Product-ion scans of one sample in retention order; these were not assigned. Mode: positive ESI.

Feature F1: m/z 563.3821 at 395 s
strong (>30%): 561.489
medium (5-30%): 80.952 176.029 223.170 225.076 241.159 263.272 277.242 281.293 282.282 283.286 291.979 299.309 310.308 353.034 392.383 431.370 522.765 523.372 527.268 527.370 543.462 560.426 560.524 561.288 561.338 561.397
weak (<5%): 191.910

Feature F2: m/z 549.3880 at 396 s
strong (>30%): 154.969 158.966 236.128 254.820 284.990 298.354 299.359 330.683 334.804 347.030 359.129 371.824 419.167 442.204 462.999 490.373 503.323 510.986 511.409 543.553 547.269 547.428 547.510

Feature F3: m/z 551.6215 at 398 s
strong (>30%): 80.947 193.083 198.861 242.820 245.023 254.905 283.875 286.300 298.928 299.303 309.298 327.097 362.838 367.806 383.845 384.970 385.862 401.208 422.973 473.461 481.009 501.471 505.378 512.985 517.482 544.385 548.377 549.273

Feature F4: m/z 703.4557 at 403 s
strong (>30%): 703.462
medium (5-30%): 107.964 182.035 206.915 302.131 313.905 341.113 347.766 359.006 392.899 413.289 486.274 495.265 528.975 543.482 552.340 562.916 564.997 575.143 581.617 645.459 646.453 647.999 649.482 660.219 665.184 678.942 699.996

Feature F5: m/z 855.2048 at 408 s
strong (>30%): 855.213
medium (5-30%): 223.062 281.053 299.061 300.058 355.075 356.074 358.063 359.030 371.103 372.103 373.103 446.119 447.119 853.244
weak (<5%): 149.046 161.837 198.863 216.923 286.011 341.014 362.033 374.102 429.090 537.662 703.315 736.886 852.236

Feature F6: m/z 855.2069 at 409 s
strong (>30%): 855.211
medium (5-30%): 355.071 356.071 371.103 372.109 373.098 374.098 447.105
weak (<5%): 167.058 223.058 231.207 268.001 285.006 287.011 298.104 357.074 360.033 430.105 433.089 445.116 446.119 507.176 521.145 529.214 656.027 783.947 851.579 853.572

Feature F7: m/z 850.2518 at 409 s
strong (>30%): 223.062 298.089 341.023 355.068 357.069 359.026 371.102 372.100 429.095 430.095 445.123 446.110 447.124
medium (5-30%): 140.064 147.074 247.160 281.051 299.045 349.960 356.073 369.115 373.096 415.047 437.194 445.833 446.986 514.870 850.247

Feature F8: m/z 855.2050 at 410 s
strong (>30%): 855.208
medium (5-30%): 224.064 299.061 355.073 356.075 371.100 373.094 430.089 431.092 445.123 446.111
weak (<5%): 189.896 223.055 281.051 286.011 300.071 341.016 357.070 359.038 372.100 429.090 431.174 487.235 492.051 610.913 621.389 764.406 817.200

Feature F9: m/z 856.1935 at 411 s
strong (>30%): 102.128 134.023 202.018 256.823 256.896 315.015 328.965 331.896 345.955 351.003 357.058 372.121 374.114 384.771 431.103 446.117 471.738 523.736 552.919 576.514 595.449 694.932 703.189 703.597 789.266 834.341 853.036 854.528

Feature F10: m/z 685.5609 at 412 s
strong (>30%): 317.206 363.142 383.150
medium (5-30%): 143.016 156.994 172.045 218.912 258.816 296.860 318.209 345.165 402.308 403.222 442.129 468.870 476.783 477.058 482.915 496.259 547.030 594.967 613.022 623.177 631.547 647.461 651.215 661.010 682.433

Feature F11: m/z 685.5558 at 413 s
strong (>30%): 317.206 478.014 685.549
medium (5-30%): 192.044 265.960 271.218 281.261 281.928 286.030 311.315 315.814 318.207 328.175 346.010 370.354 391.194 392.727 429.036 488.471 519.042 566.240 594.050 599.533 612.396 628.452 643.229 645.905 661.979

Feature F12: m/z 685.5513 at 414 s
strong (>30%): 317.209 685.557
medium (5-30%): 80.949 107.967 167.111 177.015 232.956 254.827 291.160 312.998 317.139 318.133 318.213 349.915 352.841 391.911 428.893 436.733 488.414 512.398 512.767 521.757 534.854 546.634 623.512 625.299 682.441 682.807

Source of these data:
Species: Homo sapiens
MS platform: maXis
Preparation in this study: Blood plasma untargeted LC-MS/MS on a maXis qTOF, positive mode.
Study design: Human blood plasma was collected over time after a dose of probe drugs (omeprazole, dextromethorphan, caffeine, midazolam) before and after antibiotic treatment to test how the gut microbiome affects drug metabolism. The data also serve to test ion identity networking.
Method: LC-MS/MS positive mode maXis
Material: blood plasma
Clinical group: after antibiotics
Time: 480 min after dosing
Treatment: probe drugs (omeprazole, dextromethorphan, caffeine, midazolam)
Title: INN - Drug Metabolism Blood
